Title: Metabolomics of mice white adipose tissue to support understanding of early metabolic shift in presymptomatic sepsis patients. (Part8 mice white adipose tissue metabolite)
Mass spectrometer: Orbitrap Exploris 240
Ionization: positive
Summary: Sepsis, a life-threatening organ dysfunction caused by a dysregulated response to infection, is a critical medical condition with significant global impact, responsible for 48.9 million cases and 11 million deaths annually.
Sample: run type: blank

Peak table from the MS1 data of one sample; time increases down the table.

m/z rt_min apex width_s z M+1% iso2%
491.309 11.91 8.8e4 17 - - -
197.117 11.91 6.6e4 27 - - -
296.899 11.92 8.6e4 109 - - -
601.374 11.92 7.5e4 11 - - -
446.801 11.92 7.4e4 7 - - -
153.127 11.92 6.9e4 9 - - -
180.102 11.92 6.6e4 3 - - -
377.229 11.93 2.2e5 5 - - -
87.084 11.93 1.9e5 15 - - -
449.360 11.93 9.9e4 40 - - -
348.275 11.93 9.5e4 7 - - -
687.509 11.93 8.1e4 9 - - -
174.962 11.93 7.8e4 20 - - -
269.211 11.93 7.4e4 21 - - -
336.326 11.93 6.7e4 6 - - -
270.279 11.94 1.6e5 7 - - -
649.304 11.94 7.9e4 33 - - -
103.050 11.94 7.6e4 49 - - -
177.956 11.94 6.8e4 8 - - -
380.337 11.94 6.7e4 20 - - -
244.227 11.94 6.2e4 5 - - -
549.455 11.94 5.3e4 5 - - -
213.160 11.95 7.9e4 36 - - -
190.988 11.95 7.2e4 49 - - -
503.799 11.95 6.9e4 8 - - -
452.395 11.95 6.4e4 6 - - -
518.812 11.95 6.0e4 3 - - -
495.224 11.96 8.1e4 144 - - -
431.777 11.96 6.3e4 10 - - -
481.890 11.97 6.7e4 3 - - -
684.203 11.97 6.4e4 8 - - -
642.479 11.98 2.3e5 9 1 34 -
271.206 11.98 1.3e5 5 - - -
200.165 11.98 8.4e4 17 - - -
113.096 11.98 8.3e4 13 - - -
477.301 11.98 7.7e4 24 - - -
88.022 11.98 7.1e4 20 - - -
347.125 11.98 6.9e4 32 - - -
206.988 11.98 6.5e4 10 - - -
143.107 11.98 5.4e4 5 - - -
300.290 11.99 3.8e5 6 1 22 -
388.394 11.99 2.6e5 7 1 30 -
377.326 11.99 1.4e5 7 - - -
538.539 11.99 7.4e4 5 - - -
517.779 11.99 6.6e4 7 - - -
471.795 11.99 6.2e4 5 - - -
598.453 12.01 2.6e5 9 - - -
394.353 12.01 2.6e5 11 - - -
111.080 12.01 1.0e5 32 - - -
207.159 12.01 7.1e4 7 - - -
537.463 12.01 7.1e4 13 - - -
760.463 12.01 6.6e4 5 - - -
670.233 12.01 6.4e4 7 - - -
549.415 12.01 6.2e4 5 - - -
257.267 12.01 5.5e4 3 - - -
322.272 12.02 1.1e5 5 - - -
533.280 12.03 1.6e5 6 - - -
253.142 12.03 6.9e4 32 - - -
168.102 12.03 6.4e4 14 - - -
87.084 12.04 1.9e5 7 - - -
599.456 12.04 7.9e4 7 - - -
187.133 12.04 7.8e4 27 - - -
565.855 12.04 7.3e4 11 - - -
142.086 12.04 7.0e4 14 - - -
730.531 12.04 7.0e4 3 - - -
97.101 12.04 6.3e4 16 - - -
88.039 12.05 7.4e4 21 - - -
587.868 12.05 7.3e4 11 - - -
131.070 12.06 8.3e4 51 - - -
119.086 12.06 6.1e4 11 - - -
507.793 12.07 7.9e4 22 - - -
199.133 12.07 7.8e4 28 - - -
521.829 12.07 6.4e4 9 - - -
319.284 12.07 6.2e4 15 - - -
592.541 12.07 5.4e4 6 - - -
521.773 12.08 7.3e4 16 - - -
591.496 12.08 6.3e4 5 - - -
397.272 12.08 6.1e4 6 - - -
337.932 12.08 5.8e4 17 - - -
230.890 12.08 5.0e4 6 - - -
554.429 12.09 2.4e5 9 1 38 -
746.563 12.09 1.2e5 5 - - -
70.073 12.09 7.7e4 20 - - -
237.185 12.09 7.1e4 47 - - -
291.195 12.09 6.4e4 11 - - -
150.112 12.09 6.2e4 4 - - -
359.243 12.09 6.1e4 16 - - -
184.144 12.09 5.6e4 7 - - -
177.956 12.10 7.3e4 8 - - -
229.143 12.10 6.8e4 7 - - -
152.107 12.10 6.7e4 5 - - -
155.047 12.10 5.8e4 7 - - -
197.154 12.11 7.2e4 17 - - -
579.362 12.11 6.9e4 14 - - -
518.812 12.11 5.7e4 6 - - -
388.342 12.13 1.4e5 7 - - -
187.096 12.13 7.9e4 13 - - -
127.112 12.13 7.0e4 5 - - -
503.799 12.13 5.6e4 5 - - -
87.084 12.14 1.9e5 6 - - -
